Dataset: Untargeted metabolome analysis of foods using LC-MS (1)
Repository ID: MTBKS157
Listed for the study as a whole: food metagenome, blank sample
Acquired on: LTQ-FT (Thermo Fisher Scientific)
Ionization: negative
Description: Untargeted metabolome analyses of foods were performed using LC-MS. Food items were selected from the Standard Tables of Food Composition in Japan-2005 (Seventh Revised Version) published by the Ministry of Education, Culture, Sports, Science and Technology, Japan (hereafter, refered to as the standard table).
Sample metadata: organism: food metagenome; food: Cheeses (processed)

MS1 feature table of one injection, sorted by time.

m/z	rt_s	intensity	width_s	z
706.935	638	5.7e4	28	-
1164.912	638	4.7e4	26	1
926.955	638	4.6e4	16	1
613.833	638	3.9e4	21	-
690.001	638	3.9e4	23	1
672.941	638	3.8e4	31	-
946.932	638	3.1e4	26	-
1300.888	638	3.1e4	17	-
994.942	638	3.0e4	16	-
1062.930	638	2.7e4	21	-
876.904	640	5.3e4	30	-
690.780	640	4.4e4	27	-
826.755	640	3.2e4	32	-
1232.900	640	3.2e4	25	1
1012.879	643	7.4e4	28	1
842.910	643	5.8e4	30	-
966.905	643	4.6e4	17	-
758.768	643	3.7e4	32	-
945.393	643	3.2e4	28	-
894.743	643	2.6e4	29	-
730.828	645	1.3e5	13	-
798.817	645	1.3e5	13	1
594.854	645	1.2e5	13	-
934.792	645	1.1e5	13	-
458.879	645	5.4e4	13	-
1034.891	645	4.1e4	11	-
1070.768	645	4.0e4	13	-
762.942	645	3.9e4	11	-
830.929	645	3.5e4	11	-
898.917	645	3.4e4	15	-
390.892	645	3.3e4	13	-
322.904	645	2.9e4	11	-
694.954	645	2.7e4	11	-
727.850	645	2.7e4	14	-
866.804	647	1.3e5	13	1
662.841	647	1.0e5	13	-
1002.780	647	7.6e4	13	1
526.867	647	7.5e4	13	-
981.865	647	3.4e4	11	-
795.838	647	3.1e4	15	-
829.832	647	3.1e4	11	-
863.826	647	2.7e4	12	-
931.813	647	2.6e4	11	-
774.923	649	6.4e4	30	-
910.899	649	5.5e4	28	2
944.891	651	6.8e4	28	-
1080.867	651	3.6e4	26	-
1114.861	651	3.3e4	26	-
1013.381	651	3.3e4	22	-
809.418	651	2.6e4	28	-
521.914	653	7.0e4	32	1
604.872	653	5.1e4	28	-
691.380	653	5.1e4	19	-
997.324	653	4.3e4	13	-
963.330	653	3.7e4	22	-
623.393	653	3.6e4	21	-
740.983	653	3.4e4	11	-
605.009	653	3.2e4	9	-
1182.848	653	2.7e4	24	-
672.997	653	2.6e4	11	-
1132.798	655	1.0e5	24	1
1268.776	655	6.0e4	15	1
808.834	655	5.1e4	26	-
1046.873	655	4.8e4	28	-
861.349	655	4.6e4	15	-
876.821	655	3.8e4	24	-
1065.313	655	3.5e4	13	2
1234.780	655	3.3e4	13	-
1336.762	655	3.2e4	15	-
1318.823	655	3.2e4	15	-
808.971	655	2.9e4	11	-
1148.855	655	2.9e4	24	-
765.949	655	2.8e4	33	-
876.959	655	2.6e4	11	-
962.828	657	1.3e5	17	1
894.841	657	1.2e5	17	-
1030.816	657	1.1e5	15	1
620.941	657	9.2e4	9	-
756.916	657	8.6e4	11	-
1098.804	657	6.9e4	15	-
1028.867	657	5.7e4	11	-
740.846	657	5.1e4	24	-
793.361	657	4.4e4	13	-
740.894	657	4.4e4	7	-
1031.318	657	4.0e4	13	-
978.853	657	4.0e4	7	-
554.904	657	3.6e4	19	-
910.864	657	3.5e4	7	-
944.856	657	3.5e4	7	-
876.870	657	3.3e4	7	-
944.809	657	3.3e4	19	-
842.876	657	3.0e4	9	-
868.834	657	2.8e4	11	-
766.853	657	2.7e4	15	-
1099.305	657	2.7e4	15	-
484.967	657	2.6e4	7	-
826.853	658	1.7e5	17	1
248.961	658	1.5e5	38	-
622.891	658	1.2e5	24	-
892.892	658	9.6e4	9	1
824.904	658	9.5e4	9	-
688.929	658	9.5e4	11	-
960.879	658	8.8e4	9	-
1200.787	658	8.8e4	17	-
672.859	658	5.7e4	24	1
552.954	658	5.1e4	9	-
827.355	658	5.0e4	21	-
725.374	658	4.7e4	15	-
895.343	658	4.7e4	13	-
774.888	658	4.5e4	7	-
1302.769	658	4.3e4	11	-
1166.793	658	4.2e4	17	-
929.337	658	4.0e4	15	2
808.882	658	3.9e4	9	-
936.822	658	3.5e4	13	-
424.961	658	3.3e4	30	-
759.368	658	3.3e4	21	-
1012.845	658	3.1e4	9	-
1096.854	658	3.0e4	7	-
697.961	658	3.0e4	26	-
657.386	658	2.9e4	24	-
598.959	658	2.8e4	9	-
706.901	658	2.8e4	7	-
1038.804	658	2.7e4	13	-
536.884	658	2.6e4	29	-
865.931	660	4.7e4	7	-
933.917	660	3.8e4	7	-
798.825	662	1.6e5	8	-
820.807	662	1.6e5	8	-
752.820	662	1.5e5	6	-
616.845	662	1.3e5	8	-
684.832	662	1.2e5	6	-
866.813	662	1.1e5	6	-
1024.770	662	1.1e5	6	-
661.967	662	4.2e4	8	-
593.980	662	3.1e4	8	-
458.889	664	1.4e5	13	-
804.791	664	1.1e5	9	-
736.803	664	1.0e5	11	-
872.779	664	8.1e4	11	-
436.907	664	7.2e4	13	-
548.858	664	7.0e4	8	-
690.565	664	5.6e4	10	-
572.882	664	4.6e4	13	-
597.846	664	4.5e4	9	-
940.766	664	4.5e4	8	-
850.797	664	4.4e4	9	-
504.894	664	4.0e4	13	-
758.785	664	3.6e4	9	-
826.773	664	3.5e4	9	-
631.840	664	3.4e4	9	-
394.622	664	2.7e4	21	-
578.847	666	1.6e5	11	-
714.822	666	1.3e5	11	-
600.829	666	1.3e5	11	-
782.809	666	1.2e5	11	-
668.817	666	1.1e5	11	-
390.901	666	1.0e5	13	-
442.872	666	9.8e4	11	-
322.914	666	8.4e4	15	-
834.780	666	7.3e4	11	-
624.853	666	5.3e4	11	-
464.855	666	5.1e4	11	-
788.775	666	5.1e4	9	-
368.919	666	4.6e4	13	-
856.764	666	4.5e4	9	-
622.811	666	3.8e4	9	-
810.757	666	3.5e4	9	-
632.204	666	3.2e4	13	-
702.810	666	3.0e4	9	-
424.975	666	2.7e4	21	-
766.793	668	1.4e5	11	-
698.806	668	1.4e5	11	-
510.860	668	1.2e5	11	-
614.803	668	1.2e5	9	-
750.778	668	9.9e4	9	-
420.891	668	9.2e4	11	-
652.800	668	8.8e4	9	-
488.878	668	8.7e4	9	-
546.815	668	8.1e4	9	-
532.842	668	7.5e4	11	-
556.866	668	7.3e4	11	-
352.903	668	7.0e4	9	-
674.782	668	6.7e4	9	-
472.862	668	6.5e4	9	-
404.875	668	6.1e4	9	-
666.773	668	6.1e4	7	-
254.926	668	5.9e4	13	-
608.837	668	5.3e4	9	-
584.813	668	5.0e4	9	-
284.916	668	4.9e4	9	-
734.760	668	4.9e4	9	-
742.770	668	4.8e4	9	-
374.885	668	4.6e4	9	-
720.788	668	4.5e4	9	-
300.932	668	4.3e4	13	-
780.767	668	4.1e4	13	-
816.722	668	4.1e4	9	-
696.763	668	3.9e4	9	-
554.824	668	3.4e4	9	-
832.739	668	3.4e4	9	-
802.748	668	3.3e4	9	-
620.766	668	3.2e4	15	-
680.748	668	3.0e4	9	-
692.839	668	2.8e4	11	-
712.779	668	2.7e4	13	-
644.792	668	2.7e4	11	-
748.736	668	2.6e4	9	-
688.753	668	2.6e4	11	-
394.608	671	4.1e4	26	-
424.966	671	4.0e4	15	-
460.377	671	2.8e4	33	-
502.227	671	2.8e4	26	-
613.832	673	7.9e4	17	-
690.559	673	7.2e4	17	-
516.848	673	6.5e4	9	-
552.450	673	5.0e4	17	-
1381.079	673	3.6e4	28	-
920.741	673	3.0e4	22	-
674.488	673	2.7e4	60	-
306.919	675	4.9e4	6	-
568.840	675	4.5e4	6	-
500.852	675	4.0e4	8	-
608.738	677	8.0e4	10	-
550.780	677	7.2e4	8	-
618.767	677	6.6e4	8	-
610.735	677	5.6e4	8	-
959.686	677	5.3e4	68	-
686.753	677	5.2e4	8	-
356.846	677	4.7e4	8	-
364.878	677	4.6e4	8	-
492.821	677	4.5e4	8	-
296.890	677	4.2e4	10	-
676.725	677	3.8e4	8	-
548.782	677	3.8e4	6	-
422.836	677	3.7e4	10	-
424.967	677	3.6e4	47	-
298.887	677	3.5e4	6	-
734.683	677	3.2e4	8	-
366.875	677	3.0e4	6	-
483.725	677	2.7e4	69	-
434.863	677	2.6e4	15	-
751.779	677	2.6e4	66	-
532.719	679	6.8e4	19	-
540.750	679	6.1e4	19	-
666.696	679	5.9e4	19	-
482.792	679	5.1e4	19	-
716.623	679	5.0e4	15	-
414.804	679	4.4e4	19	-
412.808	679	4.1e4	19	-
354.849	679	3.8e4	19	-
542.748	679	3.4e4	19	-
664.699	679	3.1e4	17	-
530.722	681	7.5e4	17	-
646.638	681	5.7e4	15	-
708.591	681	3.2e4	17	-
534.716	681	3.0e4	15	-
764.553	681	3.0e4	11	-
842.569	681	3.0e4	8	-
348.814	681	2.9e4	17	-
424.982	681	2.7e4	24	-
444.674	683	7.3e4	11	-
510.664	683	7.1e4	15	-
276.833	683	6.1e4	15	-
688.533	683	5.2e4	11	-
790.428	683	5.1e4	11	-
696.565	683	4.4e4	15	-
538.753	683	3.5e4	19	-
402.779	683	3.3e4	15	-
576.655	683	3.3e4	15	-
684.540	683	2.6e4	9	-
560.591	685	1.2e5	11	-
794.422	685	1.2e5	11	-
796.419	685	1.2e5	11	-
268.801	685	1.1e5	13	-
562.588	685	1.1e5	11	-
792.425	685	9.9e4	11	-
452.705	685	9.4e4	13	-
558.594	685	9.2e4	11	-
620.546	685	8.8e4	11	-
502.632	685	8.8e4	11	-
454.702	685	8.3e4	13	-
618.550	685	8.2e4	11	-
564.585	685	8.0e4	11	-
802.454	685	7.9e4	11	-
628.578	685	7.8e4	11	-
804.451	685	7.8e4	11	-
462.734	685	7.5e4	15	-
582.646	685	7.4e4	15	-
520.693	685	7.4e4	15	-
613.854	685	7.2e4	20	-
690.581	685	7.1e4	13	-
500.635	685	7.1e4	11	-
442.677	685	6.9e4	11	-
326.760	685	6.6e4	11	-
336.788	685	6.6e4	13	-
522.690	685	6.5e4	17	-
504.630	685	6.3e4	11	-
270.798	685	6.1e4	13	-
806.448	685	6.0e4	11	-
394.747	685	5.8e4	15	-
266.804	685	5.7e4	15	-
798.416	685	5.6e4	11	-
630.575	685	5.6e4	13	-
514.658	685	5.5e4	11	-
640.604	685	5.3e4	13	-
328.757	685	5.2e4	11	-
626.581	685	5.2e4	11	-
456.700	685	4.8e4	11	-
616.552	685	4.8e4	9	-
622.544	685	4.6e4	11	-
678.505	685	4.5e4	11	-
686.537	685	4.5e4	13	-
552.469	685	4.5e4	17	-
334.791	685	4.4e4	13	-
446.671	685	4.3e4	13	-
808.446	685	4.3e4	11	-
384.718	685	4.2e4	13	-
676.508	685	4.1e4	13	-
574.614	685	3.9e4	13	-
698.562	685	3.9e4	15	-
424.978	685	3.8e4	47	-
450.709	685	3.7e4	13	-
632.572	685	3.6e4	11	-
642.601	685	3.6e4	13	-
680.502	685	3.4e4	11	-
832.540	685	3.3e4	17	-
694.568	685	3.3e4	13	-
508.667	685	3.2e4	9	-
800.413	685	3.2e4	11	-
584.643	685	3.1e4	13	-
498.638	685	3.1e4	9	-
566.625	685	3.0e4	13	-
736.463	685	3.0e4	9	-
970.296	685	3.0e4	7	-
382.721	685	2.9e4	11	-
502.246	685	2.8e4	33	-
506.627	685	2.7e4	13	-
972.293	685	2.7e4	7	-
324.762	685	2.6e4	11	-
570.620	687	1.1e5	13	-
580.649	687	1.1e5	15	-
578.652	687	1.1e5	15	-
572.617	687	8.8e4	11	-
568.623	687	8.4e4	15	-
512.661	687	8.4e4	13	-
638.607	687	8.0e4	15	-
814.479	687	7.8e4	13	-
278.830	687	7.2e4	17	-
464.731	687	6.3e4	17	-
812.482	687	5.7e4	15	-
636.610	687	5.2e4	15	-
346.817	687	5.2e4	17	-
404.776	687	5.1e4	17	-
386.715	687	4.7e4	13	-
396.744	687	4.6e4	13	-
338.785	687	4.6e4	15	-
789.230	687	4.5e4	20	-
280.827	687	4.5e4	17	-
406.773	687	4.4e4	15	-
822.511	687	4.1e4	15	-
394.623	687	3.9e4	20	-
810.486	687	3.9e4	13	-
816.477	687	3.9e4	13	-
800.457	687	3.8e4	11	-
524.687	687	3.5e4	15	-
820.514	687	3.1e4	15	-
690.531	687	3.1e4	13	-
392.750	687	3.0e4	13	-
460.394	687	2.8e4	54	-
588.680	688	9.9e4	19	-
590.677	688	9.6e4	19	-
598.709	688	7.8e4	19	-
613.838	688	7.1e4	28	-
472.763	688	6.8e4	19	-
648.635	688	6.7e4	17	-
658.664	688	6.5e4	17	-
656.667	688	5.8e4	19	-
592.674	688	5.5e4	15	-
650.632	688	4.9e4	15	-
552.456	688	4.8e4	26	-
460.737	688	4.7e4	17	-
474.760	688	4.6e4	17	-
528.725	688	4.2e4	15	-
706.594	688	4.2e4	15	-
586.683	688	4.0e4	17	-
596.712	688	4.0e4	21	-
344.820	688	3.9e4	17	-
824.508	688	3.9e4	15	-
470.766	688	3.8e4	17	-
834.537	688	3.5e4	15	-
518.696	688	3.3e4	15	-
387.114	688	3.3e4	16	-
602.703	688	3.1e4	17	-
724.655	688	2.9e4	15	-
826.506	688	2.9e4	15	-
394.613	688	2.9e4	42	-
654.670	688	2.7e4	19	-
704.596	688	2.7e4	17	-
718.620	688	2.6e4	15	-
